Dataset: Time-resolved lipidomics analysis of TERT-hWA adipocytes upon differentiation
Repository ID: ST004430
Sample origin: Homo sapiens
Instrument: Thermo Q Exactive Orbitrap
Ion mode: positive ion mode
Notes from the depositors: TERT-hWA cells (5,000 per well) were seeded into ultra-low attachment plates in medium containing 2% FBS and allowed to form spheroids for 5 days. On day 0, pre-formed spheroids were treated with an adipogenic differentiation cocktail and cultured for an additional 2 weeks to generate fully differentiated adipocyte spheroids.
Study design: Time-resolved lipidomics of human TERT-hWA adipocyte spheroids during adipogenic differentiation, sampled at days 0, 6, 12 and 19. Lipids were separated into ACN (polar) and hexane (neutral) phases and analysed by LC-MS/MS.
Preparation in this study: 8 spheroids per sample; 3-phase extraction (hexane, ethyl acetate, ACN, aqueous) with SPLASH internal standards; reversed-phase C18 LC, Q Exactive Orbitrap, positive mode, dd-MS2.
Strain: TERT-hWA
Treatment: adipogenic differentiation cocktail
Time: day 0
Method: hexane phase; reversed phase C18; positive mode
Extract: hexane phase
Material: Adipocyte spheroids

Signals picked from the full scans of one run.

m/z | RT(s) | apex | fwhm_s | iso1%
448.437 | 480 | 5.9e4 | 24 | -
506.368 | 480 | 4.2e4 | 21 | -
286.202 | 480 | 3.7e4 | 167 | -
404.265 | 480 | 3.2e4 | 94 | -
558.359 | 483 | 1.4e5 | 11 | -
448.275 | 483 | 8.3e4 | 11 | -
276.181 | 483 | 3.5e4 | 35 | -
430.390 | 483 | 3.3e4 | 21 | -
322.296 | 483 | 2.9e4 | 43 | -
461.307 | 486 | 1.5e5 | 13 | 41
535.283 | 486 | 9.6e4 | 11 | -
604.437 | 488 | 7.8e4 | 11 | -
576.406 | 488 | 7.2e4 | 11 | -
592.552 | 488 | 4.3e4 | 13 | -
405.335 | 488 | 3.4e4 | 19 | -
302.233 | 488 | 3.4e4 | 108 | -
278.270 | 491 | 3.3e4 | 86 | -
399.251 | 491 | 2.9e4 | 21 | -
271.154 | 491 | 2.8e4 | 19 | -
722.492 | 494 | 1.9e5 | 11 | -
544.458 | 494 | 1.6e5 | 24 | 38
537.357 | 494 | 8.2e4 | 19 | -
312.253 | 494 | 4.6e4 | 285 | -
742.763 | 494 | 3.4e4 | 32 | -
564.815 | 494 | 2.8e4 | 19 | -
393.340 | 496 | 9.0e4 | 24 | -
844.794 | 496 | 2.8e4 | 45 | -
462.148 | 499 | 6.1e4 | 75 | -
320.244 | 499 | 3.1e4 | 56 | -
297.131 | 499 | 2.6e4 | 24 | -
654.248 | 502 | 1.5e5 | 19 | 64
445.336 | 502 | 5.6e4 | 13 | -
489.877 | 502 | 3.1e4 | 180 | -
475.379 | 504 | 1.7e5 | 37 | 32
513.336 | 504 | 5.2e4 | 21 | -
352.234 | 504 | 4.0e4 | 338 | -
371.102 | 504 | 3.9e4 | 27 | -
317.886 | 504 | 3.4e4 | 43 | -
586.363 | 507 | 5.9e4 | 11 | -
578.374 | 507 | 5.4e4 | 11 | -
381.342 | 507 | 3.2e4 | 37 | -
486.798 | 507 | 3.1e4 | 43 | -
482.288 | 507 | 2.8e4 | 62 | -
309.131 | 507 | 2.8e4 | 32 | -
359.859 | 507 | 2.7e4 | 27 | -
513.301 | 510 | 1.9e5 | 13 | -
535.283 | 510 | 1.1e5 | 13 | -
585.359 | 510 | 8.2e4 | 16 | -
452.338 | 510 | 3.8e4 | 137 | -
316.176 | 510 | 3.4e4 | 24 | -
344.207 | 510 | 3.0e4 | 27 | -
954.759 | 510 | 2.9e4 | 54 | -
332.332 | 512 | 8.6e4 | 21 | -
696.476 | 512 | 4.7e4 | 16 | -
385.874 | 512 | 2.8e4 | 49 | -
625.851 | 512 | 2.8e4 | 19 | -
569.386 | 515 | 1.5e5 | 11 | -
724.508 | 515 | 1.0e5 | 16 | 49
564.430 | 515 | 7.9e4 | 13 | -
679.450 | 515 | 6.0e4 | 13 | -
701.432 | 515 | 3.9e4 | 11 | -
295.116 | 515 | 3.1e4 | 37 | -
332.244 | 515 | 2.8e4 | 27 | -
307.857 | 515 | 2.6e4 | 16 | -
393.288 | 518 | 3.0e4 | 24 | -
461.306 | 520 | 1.1e5 | 14 | -
548.526 | 520 | 6.1e4 | 16 | -
332.006 | 520 | 2.9e4 | 30 | -
394.405 | 523 | 9.1e4 | 11 | -
373.070 | 523 | 3.9e4 | 183 | -
404.411 | 526 | 6.1e4 | 24 | -
631.810 | 526 | 3.3e4 | 86 | -
309.284 | 526 | 3.1e4 | 72 | -
308.207 | 526 | 2.9e4 | 22 | -
506.401 | 529 | 1.6e5 | 11 | -
312.230 | 529 | 4.1e4 | 161 | -
258.171 | 531 | 3.9e4 | 167 | -
326.269 | 531 | 2.9e4 | 11 | -
609.396 | 534 | 9.8e4 | 14 | -
481.474 | 534 | 5.4e4 | 22 | -
309.168 | 534 | 2.9e4 | 41 | -
479.395 | 534 | 2.9e4 | 30 | -
430.390 | 534 | 2.8e4 | 16 | -
330.264 | 534 | 2.8e4 | 43 | -
526.532 | 534 | 2.7e4 | 14 | -
330.171 | 534 | 2.5e4 | 27 | -
383.332 | 537 | 5.5e4 | 14 | -
511.377 | 537 | 5.2e4 | 30 | -
534.453 | 537 | 4.9e4 | 32 | -
489.395 | 537 | 4.6e4 | 27 | -
283.116 | 537 | 3.0e4 | 52 | -
699.798 | 537 | 2.8e4 | 46 | -
414.314 | 537 | 2.8e4 | 33 | -
319.285 | 537 | 2.8e4 | 27 | -
422.343 | 539 | 2.0e5 | 11 | 33
662.479 | 539 | 1.2e5 | 13 | -
631.474 | 539 | 6.8e4 | 11 | -
431.239 | 539 | 3.7e4 | 92 | -
317.136 | 539 | 3.6e4 | 145 | -
476.906 | 539 | 3.1e4 | 59 | -
688.764 | 539 | 2.7e4 | 27 | -
499.290 | 542 | 5.6e4 | 16 | -
494.335 | 542 | 4.6e4 | 11 | -
352.103 | 545 | 4.5e4 | 148 | -
754.506 | 547 | 1.4e5 | 11 | 65
782.537 | 547 | 1.3e5 | 11 | -
733.448 | 547 | 9.2e4 | 11 | -
778.506 | 547 | 7.1e4 | 11 | -
375.067 | 547 | 4.0e4 | 212 | -
421.889 | 550 | 3.8e4 | 54 | -
496.827 | 550 | 3.5e4 | 84 | -
844.795 | 550 | 3.5e4 | 41 | -
377.327 | 550 | 3.2e4 | 100 | -
322.296 | 550 | 3.0e4 | 41 | -
625.851 | 550 | 2.5e4 | 22 | -
810.751 | 550 | 2.5e4 | 24 | -
271.190 | 550 | 2.5e4 | 33 | -
265.143 | 550 | 2.5e4 | 19 | -
700.495 | 553 | 8.1e4 | 11 | -
327.142 | 553 | 5.6e4 | 330 | -
259.153 | 553 | 3.1e4 | 27 | -
343.174 | 553 | 2.8e4 | 33 | -
297.169 | 553 | 2.7e4 | 27 | -
607.393 | 556 | 1.6e5 | 11 | -
624.419 | 556 | 1.2e5 | 14 | -
629.374 | 556 | 1.2e5 | 14 | -
604.401 | 556 | 1.1e5 | 11 | -
632.433 | 556 | 7.9e4 | 11 | -
504.500 | 556 | 7.1e4 | 19 | -
729.450 | 556 | 5.9e4 | 11 | -
742.763 | 556 | 3.2e4 | 27 | -
346.348 | 558 | 4.4e4 | 16 | -
257.100 | 558 | 3.2e4 | 60 | -
272.945 | 558 | 3.0e4 | 14 | -
283.176 | 558 | 2.8e4 | 38 | -
392.266 | 558 | 2.7e4 | 41 | -
631.497 | 561 | 1.8e5 | 14 | -
713.458 | 561 | 1.1e5 | 41 | 54
327.382 | 564 | 3.5e4 | 65 | -
297.131 | 564 | 3.0e4 | 73 | -
355.282 | 564 | 2.9e4 | 19 | -
602.422 | 567 | 1.0e5 | 11 | -
666.604 | 567 | 5.0e4 | 19 | -
427.847 | 567 | 4.7e4 | 397 | -
409.273 | 567 | 4.3e4 | 153 | -
954.757 | 567 | 3.4e4 | 49 | -
610.409 | 569 | 2.0e5 | 11 | 39
710.492 | 569 | 1.5e5 | 11 | -
672.500 | 569 | 1.4e5 | 11 | -
959.660 | 569 | 1.0e5 | 11 | -
572.489 | 569 | 9.5e4 | 16 | -
658.483 | 569 | 8.2e4 | 11 | -
644.468 | 569 | 6.7e4 | 11 | -
565.388 | 569 | 5.3e4 | 11 | -
578.374 | 569 | 5.1e4 | 11 | -
503.410 | 569 | 4.4e4 | 27 | -
740.766 | 569 | 4.0e4 | 169 | -
300.181 | 569 | 4.0e4 | 183 | -
888.767 | 569 | 3.5e4 | 73 | -
392.374 | 569 | 3.4e4 | 97 | -
279.180 | 569 | 3.1e4 | 43 | -
348.348 | 569 | 3.1e4 | 65 | -
252.181 | 569 | 3.0e4 | 67 | -
273.139 | 569 | 2.9e4 | 14 | -
365.346 | 569 | 2.8e4 | 43 | -
290.160 | 572 | 3.8e4 | 126 | -
702.537 | 572 | 3.5e4 | 258 | -
507.348 | 575 | 9.9e4 | 11 | -
640.589 | 575 | 7.0e4 | 22 | -
525.393 | 575 | 4.6e4 | 27 | -
367.173 | 575 | 3.4e4 | 84 | -
548.469 | 577 | 3.1e4 | 22 | -
631.810 | 577 | 3.0e4 | 19 | -
808.754 | 577 | 2.7e4 | 24 | -
261.110 | 580 | 6.9e4 | 293 | -
364.306 | 580 | 2.8e4 | 16 | -
427.246 | 580 | 2.7e4 | 30 | -
350.823 | 583 | 2.8e4 | 38 | -
381.342 | 583 | 2.6e4 | 21 | -
309.284 | 585 | 3.3e4 | 65 | -
620.777 | 585 | 3.0e4 | 38 | -
360.238 | 588 | 3.4e4 | 19 | -
672.527 | 588 | 3.2e4 | 24 | -
343.173 | 588 | 3.2e4 | 24 | -
432.919 | 588 | 2.7e4 | 27 | -
433.366 | 591 | 3.8e4 | 16 | -
282.835 | 591 | 3.5e4 | 37 | -
489.877 | 591 | 3.3e4 | 32 | -
319.285 | 591 | 2.8e4 | 22 | -
351.100 | 593 | 1.8e5 | 277 | -
383.331 | 593 | 5.8e4 | 13 | -
480.159 | 593 | 3.1e4 | 46 | -
322.296 | 593 | 3.0e4 | 40 | -
260.194 | 593 | 3.0e4 | 21 | -
539.408 | 596 | 1.8e5 | 38 | 46
281.174 | 596 | 6.6e4 | 322 | -
525.301 | 599 | 1.1e5 | 14 | -
317.115 | 599 | 1.1e5 | 180 | -
709.826 | 599 | 4.9e4 | 282 | -
295.152 | 599 | 4.6e4 | 274 | -
